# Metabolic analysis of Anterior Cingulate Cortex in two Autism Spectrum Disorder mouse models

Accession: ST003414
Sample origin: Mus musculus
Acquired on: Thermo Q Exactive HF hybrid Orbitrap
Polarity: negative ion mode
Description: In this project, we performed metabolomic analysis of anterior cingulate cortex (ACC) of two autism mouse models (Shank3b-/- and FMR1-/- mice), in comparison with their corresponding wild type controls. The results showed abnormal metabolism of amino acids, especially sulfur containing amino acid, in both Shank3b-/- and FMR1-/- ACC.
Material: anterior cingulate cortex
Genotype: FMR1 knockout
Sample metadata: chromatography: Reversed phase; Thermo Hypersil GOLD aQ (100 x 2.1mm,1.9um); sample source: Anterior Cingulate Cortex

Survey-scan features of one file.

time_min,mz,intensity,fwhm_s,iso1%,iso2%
5.02,116.9517,1.9e5,6,-,-
5.03,235.9059,2.3e5,2,-,-
5.03,234.9085,1.4e5,2,-,-
5.04,116.9056,1.8e5,3,-,-
5.05,101.0612,5.0e5,36,-,-
5.07,236.0431,2.1e5,3,-,-
5.07,293.1150,1.5e5,9,19,-
5.10,121.0300,6.8e5,7,-,-
5.10,101.0612,5.2e5,9,-,-
5.11,235.0444,1.4e5,5,-,-
5.13,116.9060,2.0e5,5,-,-
5.13,234.9112,1.6e5,4,-,-
5.14,283.0692,2.4e5,12,-,-
5.14,236.0364,2.3e5,2,-,-
5.14,235.0381,1.4e5,3,-,-
5.14,207.9529,1.1e5,323,-,-
5.15,121.0300,6.7e5,6,-,-
5.15,235.9091,2.7e5,4,-,-
5.15,116.9513,1.9e5,3,-,-
5.17,234.9621,1.1e5,37,-,-
5.18,235.9053,1.8e5,10,-,-
5.18,234.9077,1.1e5,8,-,-
5.18,382.5512,1.1e5,13,-,-
5.19,116.9525,1.9e5,3,-,-
5.20,383.1153,3.9e5,13,-,-
5.20,234.9113,1.6e5,5,-,-
5.22,236.0364,2.1e5,5,-,-
5.22,236.0396,2.7e5,13,-,-
5.22,235.0415,1.6e5,13,-,-
5.23,235.0381,1.3e5,5,-,-
5.26,235.9086,2.7e5,5,-,-
5.26,236.0433,1.8e5,2,-,-
5.27,116.9516,1.9e5,1,-,-
5.28,121.0299,6.8e5,5,-,-
5.28,235.9119,2.2e5,2,-,-
5.28,116.9071,1.9e5,5,-,-
5.28,234.9147,1.3e5,4,-,-
5.30,234.9901,1.3e5,48,-,-
5.31,116.9517,1.9e5,3,-,-
5.35,116.9523,1.9e5,1,-,-
5.35,116.9308,2.3e5,1,-,-
5.36,235.0385,1.3e5,3,-,-
5.36,236.0360,2.1e5,3,-,-
5.36,116.9510,1.9e5,2,-,-
5.37,116.9057,1.9e5,4,-,-
5.37,234.9118,1.6e5,9,-,-
5.38,235.9091,2.7e5,9,-,-
5.39,116.9522,1.9e5,10,-,-
5.44,160.9392,1.9e5,5,-,-
5.45,1001.3236,1.2e5,4,-,-
5.45,116.9067,1.9e5,3,-,-
5.45,235.0448,1.3e5,5,-,-
5.46,971.3126,2.0e5,5,96,-
5.46,235.0381,1.2e5,2,-,-
5.49,235.0405,1.6e5,7,-,-
5.49,235.9122,2.0e5,2,-,-
5.51,116.9057,1.9e5,4,-,-
5.51,234.9621,1.1e5,9,-,-
5.53,234.9085,1.3e5,6,-,-
5.54,236.0367,2.2e5,7,-,-
5.54,116.9510,1.8e5,7,-,-
5.56,235.9058,2.3e5,5,-,-
5.56,280.2371,1.0e5,532,-,-
5.57,112.0521,5.2e5,39,-,-
5.59,160.9392,1.9e5,6,12,-
5.59,236.0403,2.7e5,2,-,-
5.60,116.9525,2.0e5,8,-,-
5.60,235.0438,1.6e5,7,-,-
5.60,357.0899,1.4e5,6,-,-
5.63,116.9073,1.5e5,2,-,-
5.64,115.0405,3.9e5,571,-,-
5.64,236.0365,2.3e5,6,-,-
5.64,235.0383,1.4e5,5,-,-
5.68,160.9392,2.1e5,5,-,-
5.68,116.9070,1.9e5,2,-,-
5.69,116.9224,4.8e5,2,-,-
5.69,235.9053,1.9e5,3,-,-
5.69,234.9078,1.1e5,4,-,-
5.71,495.1027,3.1e5,4,40,-
5.71,116.9511,1.9e5,4,-,-
5.71,121.0300,7.5e5,32,-,-
5.71,122.0252,3.8e5,513,-,-
5.73,269.2493,1.9e5,637,-,-
5.75,116.9056,2.0e5,5,-,-
5.75,236.0357,1.5e5,5,-,-
5.76,402.0702,3.1e5,4,29,-
5.76,116.9313,2.2e5,1,-,-
5.77,235.9124,1.9e5,3,-,-
5.77,234.9149,1.2e5,3,-,-
5.78,236.0387,2.7e5,13,-,-
5.78,160.9392,1.9e5,2,-,-
5.78,235.9048,1.5e5,2,-,-
5.80,201.0260,7.5e5,454,-,-
5.82,236.0426,2.2e5,2,-,-
5.82,116.9071,1.6e5,5,-,-
5.83,390.1351,1.7e5,5,21,-
5.84,220.0657,1.6e5,4,22,-
5.87,332.1261,1.4e5,5,25,-
5.88,234.9085,1.4e5,4,-,-
5.90,116.9525,1.8e5,3,-,-
5.94,116.9064,1.9e5,5,-,-
5.94,234.9873,1.5e5,7,-,-
5.96,116.9320,2.4e5,4,-,-
5.96,328.0463,1.0e5,4,-,-
5.98,121.0300,7.8e5,7,-,-
5.98,235.9090,2.7e5,28,9,-
5.98,234.9112,1.6e5,31,-,-
5.99,116.9223,6.3e5,2,-,-
5.99,160.9392,2.0e5,4,-,-
5.99,115.9240,1.2e5,1,-,-
6.00,234.9884,1.3e5,13,-,-
6.01,326.1114,2.1e5,5,15,-
6.01,266.0901,1.4e5,5,-,-
6.02,134.0477,3.9e5,5,-,-
6.02,101.0612,5.7e5,52,-,-
6.03,235.9071,2.6e5,9,-,-
6.03,116.9055,1.9e5,9,-,-
6.04,256.2369,7.7e5,832,-,-
6.06,116.9511,1.9e5,13,-,-
6.06,235.9048,1.4e5,2,28,-
6.07,235.9118,2.2e5,1,-,-
6.07,234.9145,1.3e5,1,-,-
6.08,116.9069,1.7e5,1,-,-
6.10,203.0236,1.3e5,421,-,-
6.10,235.0385,1.4e5,3,-,-
6.11,172.9919,1.9e5,5,-,-
6.11,115.9429,1.1e5,3,-,-
6.12,237.9781,1.9e5,239,-,-
6.12,234.9621,1.1e5,31,-,-
6.12,100.9340,4.8e5,58,-,-
6.12,234.9118,1.6e5,7,-,-
6.13,320.0214,1.0e5,6,-,-
6.14,232.9760,4.3e5,211,9,-
6.14,202.0267,1.1e5,346,-,-
6.15,116.0510,8.0e5,6,-,-
6.15,235.9093,2.6e5,7,-,-
6.15,116.9059,2.0e5,2,-,-
6.15,319.0243,1.5e5,6,-,-
6.15,115.8983,1.1e5,6,-,-
6.15,380.0431,4.3e5,6,18,6
6.15,174.9345,2.7e5,334,-,-
6.15,235.0444,1.3e5,3,-,-
6.16,379.0454,2.2e5,6,-,-
6.16,234.9899,1.3e5,12,-,-
6.16,142.0667,3.3e5,6,-,-
6.16,403.5565,1.8e5,4,37,-
6.16,285.0863,1.1e5,6,-,-
6.17,235.9052,2.1e5,3,-,-
6.18,235.0413,1.6e5,3,-,-
6.18,115.9435,1.2e5,6,-,-
6.18,236.0390,2.6e5,3,21,-
6.19,236.0424,2.3e5,6,-,-
6.19,115.9230,1.3e5,3,-,-
6.19,112.0521,5.5e5,31,-,-
6.19,234.9075,1.1e5,2,-,-
6.21,101.0612,5.5e5,8,-,-
6.22,116.9524,1.9e5,2,-,-
6.24,115.9230,1.1e5,1,-,-
6.25,121.0299,7.6e5,14,-,-
6.25,234.9114,1.6e5,17,-,-
6.26,317.0921,1.2e5,3,-,-
6.27,236.0369,2.4e5,5,-,-
6.27,235.9126,1.6e5,1,-,-
6.28,236.0426,2.2e5,3,-,-
6.28,116.9072,1.6e5,2,-,-
6.29,116.9222,7.5e5,1,-,-
6.30,116.9057,1.9e5,8,-,-
6.30,234.9894,1.2e5,14,-,-
6.31,121.0300,8.0e5,6,-,-
6.32,116.9312,1.8e5,3,15,-
6.32,235.0388,1.4e5,3,-,-
6.32,115.9233,1.2e5,3,-,-
6.33,116.9519,1.8e5,6,-,-
6.33,235.0432,1.5e5,8,-,-
6.35,235.9055,2.1e5,4,-,-
6.35,236.0360,1.9e5,4,-,-
6.36,236.0432,1.6e5,3,-,-
6.37,236.0404,2.6e5,5,-,-
6.38,686.1436,1.0e5,4,25,-
6.41,116.9312,2.1e5,2,-,-
6.42,121.0299,7.5e5,2,-,-
6.42,234.9621,1.1e5,18,-,-
6.43,115.8988,1.1e5,3,-,-
6.44,160.9392,2.1e5,11,-,-
6.44,121.0300,7.3e5,3,-,-
6.44,212.0028,1.0e5,4,-,-
6.45,236.0425,2.1e5,6,-,-
6.47,116.9057,1.7e5,2,-,-
6.47,116.9506,1.3e5,4,-,-
6.47,115.8984,1.1e5,2,-,-
6.50,234.9144,1.3e5,9,-,-
6.51,116.9308,1.9e5,4,-,-
6.51,160.9392,1.9e5,4,-,-
6.51,115.9229,1.3e5,4,-,-
6.54,186.1140,8.5e5,5,11,-
6.54,236.0394,2.5e5,16,-,-
6.54,116.9518,1.8e5,9,-,-
6.57,116.9067,1.8e5,5,-,-
6.57,115.8992,1.2e5,5,-,-
6.57,236.0359,1.5e5,3,-,-
